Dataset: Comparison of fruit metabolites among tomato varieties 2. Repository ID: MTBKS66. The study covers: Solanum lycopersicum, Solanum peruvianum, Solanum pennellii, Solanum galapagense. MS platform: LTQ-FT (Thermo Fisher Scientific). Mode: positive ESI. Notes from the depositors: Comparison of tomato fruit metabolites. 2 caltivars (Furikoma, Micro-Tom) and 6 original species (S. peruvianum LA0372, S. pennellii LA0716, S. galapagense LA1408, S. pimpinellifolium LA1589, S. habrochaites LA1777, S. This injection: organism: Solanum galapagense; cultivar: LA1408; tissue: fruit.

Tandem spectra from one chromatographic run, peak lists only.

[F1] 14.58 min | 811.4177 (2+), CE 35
[665.9778;0.050,666.6318;0.095,679.9116;0.126,680.5994;0.445,723.0515;0.105,728.1346;0.042,736.9446;1.000,737.8765;0.044,788.5531;0.156,793.5106;0.058,794.3217;0.032,802.0414;0.034,995.4970;0.043,1066.5374;0.079,1164.5754;0.067,1165.5267;0.168,1166.5295;0.045,1222.4984;0.075]

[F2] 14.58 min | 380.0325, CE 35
[311.9619;1.000]

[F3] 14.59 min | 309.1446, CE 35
[129.0975;0.101,130.0813;0.325,147.1373;1.000,163.1662;0.066,246.1019;0.116,263.1435;0.048,291.1617;0.031]

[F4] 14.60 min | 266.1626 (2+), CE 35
[123.0553;0.069,184.1286;0.062,222.1395;1.000,223.2293;0.096,239.2804;0.024,257.7733;0.996,293.2656;0.058,310.2061;0.843,311.2938;0.101,367.2740;0.081]

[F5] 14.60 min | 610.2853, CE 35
[174.1645;0.037,195.1119;0.141,196.2088;0.060,236.1107;0.080,237.1549;0.046,365.1506;0.054,366.2056;0.113,368.2212;0.060,369.2123;0.083,397.1902;0.453,398.1928;0.883,436.1658;0.057,437.1729;0.129,448.2117;0.504,449.2867;1.000,578.1904;0.318,592.2258;0.032,593.2680;0.033]

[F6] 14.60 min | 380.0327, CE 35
[311.8997;1.000]

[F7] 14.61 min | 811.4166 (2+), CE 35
[666.4827;0.107,679.9020;0.133,680.5347;0.292,681.4615;0.023,722.8074;0.101,736.9218;1.000,788.5219;0.175,793.2894;0.028,794.0512;0.061,801.9560;0.030,995.4829;0.024,1065.4153;0.039,1066.4623;0.053,1164.4861;0.062,1165.4919;0.124,1166.5126;0.037,1221.5446;0.032,1222.5266;0.040]

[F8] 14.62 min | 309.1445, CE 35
[129.1395;0.113,147.1040;1.000,163.0306;0.057,246.1181;0.113,263.1267;0.030,291.1811;0.033]

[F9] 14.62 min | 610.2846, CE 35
[195.1009;0.133,196.0918;0.067,236.1424;0.058,237.2827;0.029,366.3267;0.087,368.1646;0.053,369.2547;0.109,381.2719;0.029,397.2375;0.451,398.2727;0.970,435.3046;0.033,436.2286;0.057,437.2602;0.133,448.2474;0.441,449.2299;1.000,578.2332;0.338,592.3513;0.069,593.2399;0.050]

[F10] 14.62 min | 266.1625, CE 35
[222.1688;0.674,223.2692;0.060,257.7559;1.000]

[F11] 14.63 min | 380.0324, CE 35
[311.9084;1.000]

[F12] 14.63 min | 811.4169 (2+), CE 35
[666.2108;0.155,667.0864;0.040,679.7525;0.122,680.4758;0.496,681.3665;0.045,722.8774;0.128,727.8203;0.043,736.4656;0.247,737.0932;1.000,788.6378;0.250,793.7496;0.151,995.4748;0.039,1065.4685;0.048,1066.5493;0.078,1164.6741;0.083,1165.5149;0.161,1166.4458;0.063,1222.5388;0.080]

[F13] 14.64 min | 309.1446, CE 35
[129.1292;0.113,147.0691;1.000,163.0270;0.059,246.0589;0.116,263.1659;0.036,291.1518;0.031]

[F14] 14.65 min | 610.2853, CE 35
[195.0355;0.119,196.1610;0.069,236.1594;0.066,237.1895;0.048,365.2178;0.072,366.2397;0.158,367.1321;0.026,368.3170;0.056,369.2707;0.107,397.2363;0.522,398.2546;1.000,436.1164;0.060,437.2123;0.121,448.1776;0.375,449.3022;0.989,578.2689;0.343,592.2493;0.043,593.1721;0.058]

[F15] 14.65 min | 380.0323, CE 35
[311.9386;1.000]

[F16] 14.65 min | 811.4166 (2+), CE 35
[665.7676;0.037,666.5782;0.132,680.2659;0.515,681.0315;0.188,722.8058;0.140,723.6555;0.038,728.6505;0.041,736.7741;1.000,737.4963;0.371,788.5527;0.171,793.6832;0.135,995.4705;0.043,1065.4481;0.050,1066.5172;0.077,1164.5269;0.083,1165.5409;0.215,1166.6523;0.041,1222.5350;0.094]

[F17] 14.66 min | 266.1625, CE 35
[123.1299;0.021,222.1234;0.389,223.1159;0.041,249.1640;0.021,257.7672;1.000]

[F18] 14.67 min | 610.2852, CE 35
[195.0710;0.137,196.1411;0.043,236.0923;0.058,365.2610;0.055,366.2798;0.099,368.2872;0.069,369.3593;0.090,397.2078;0.477,398.2377;1.000,435.2374;0.030,436.0768;0.083,437.0920;0.090,448.1867;0.418,449.2032;0.835,577.6340;0.040,578.2556;0.315,592.2936;0.058,593.2773;0.039]

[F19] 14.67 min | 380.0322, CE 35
[311.9696;1.000]

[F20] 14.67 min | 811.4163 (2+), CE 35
[665.8687;0.041,666.5615;0.092,680.2368;0.493,680.9875;0.123,722.8624;0.126,723.6286;0.043,728.3397;0.047,736.7632;1.000,737.4691;0.335,788.5300;0.262,789.4678;0.039,793.5944;0.139,995.5085;0.041,1066.4761;0.072,1164.4728;0.082,1165.4819;0.212,1166.5522;0.068,1222.5157;0.089]

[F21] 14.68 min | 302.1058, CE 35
[156.0480;0.120,171.0577;0.042,181.0650;1.000,187.0394;0.030,214.2329;0.035,256.0515;0.059,258.2072;0.032,274.1655;0.025,284.1397;0.160,285.2473;0.125,288.2449;0.029,293.1375;0.131]

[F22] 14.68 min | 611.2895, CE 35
[195.0683;0.120,196.1285;0.094,236.1864;0.061,366.2261;0.102,367.2435;0.124,370.1728;0.109,397.2342;0.320,398.2265;0.588,399.2809;0.869,436.2144;0.060,437.2335;0.097,438.2911;0.139,448.2863;0.187,449.2262;0.555,450.2097;1.000,578.6804;0.099,579.3863;0.396,593.1900;0.110]

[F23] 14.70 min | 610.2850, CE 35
[195.0683;0.145,196.1336;0.064,224.1732;0.024,236.2394;0.076,365.1956;0.056,366.2650;0.131,368.3144;0.059,369.2570;0.147,397.1813;0.452,398.2089;1.000,435.1794;0.034,436.0365;0.087,437.1633;0.136,448.1688;0.444,449.2829;0.993,578.2122;0.371,592.2579;0.066,593.2291;0.035]

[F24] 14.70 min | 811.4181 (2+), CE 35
[666.1547;0.153,666.9263;0.053,680.2008;0.525,680.9457;0.204,722.8083;0.121,728.5057;0.044,736.7727;1.000,737.4705;0.346,788.3590;0.194,789.0131;0.076,793.3503;0.052,794.1096;0.087,802.1472;0.053,1066.4733;0.075,1164.6606;0.100,1165.5486;0.169,1166.5847;0.056,1222.4640;0.074]

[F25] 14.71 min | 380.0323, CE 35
[311.9119;1.000]

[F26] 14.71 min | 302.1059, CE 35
[156.1622;0.115,181.0889;1.000,256.0601;0.048,284.1034;0.102,285.2444;0.050,293.0554;0.067,293.7683;0.061]

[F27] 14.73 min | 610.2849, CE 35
[195.1365;0.145,196.1001;0.062,236.2046;0.055,237.1584;0.029,365.1849;0.059,366.3348;0.128,368.2308;0.061,369.2593;0.102,397.2256;0.438,398.2228;0.981,435.2610;0.027,436.3190;0.072,437.2817;0.127,448.2364;0.492,449.2549;1.000,578.2705;0.370,592.2646;0.068,593.2297;0.049]

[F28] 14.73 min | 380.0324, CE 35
[311.9297;1.000]

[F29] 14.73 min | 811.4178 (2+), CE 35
[666.2322;0.079,680.2702;0.353,680.9895;0.132,722.8791;0.088,728.0219;0.039,736.9748;1.000,788.3432;0.114,789.0020;0.064,793.7216;0.074,802.1746;0.030,995.3942;0.034,1065.3464;0.032,1066.5514;0.072,1164.6851;0.064,1165.5413;0.123,1166.5591;0.029,1221.5398;0.036,1222.5576;0.053]

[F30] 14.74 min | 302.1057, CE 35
[102.1309;0.094,110.0305;0.024,156.1852;0.116,181.0809;1.000,228.1351;0.022,256.0799;0.043,258.2567;0.027,284.2235;0.126,285.3366;0.261]
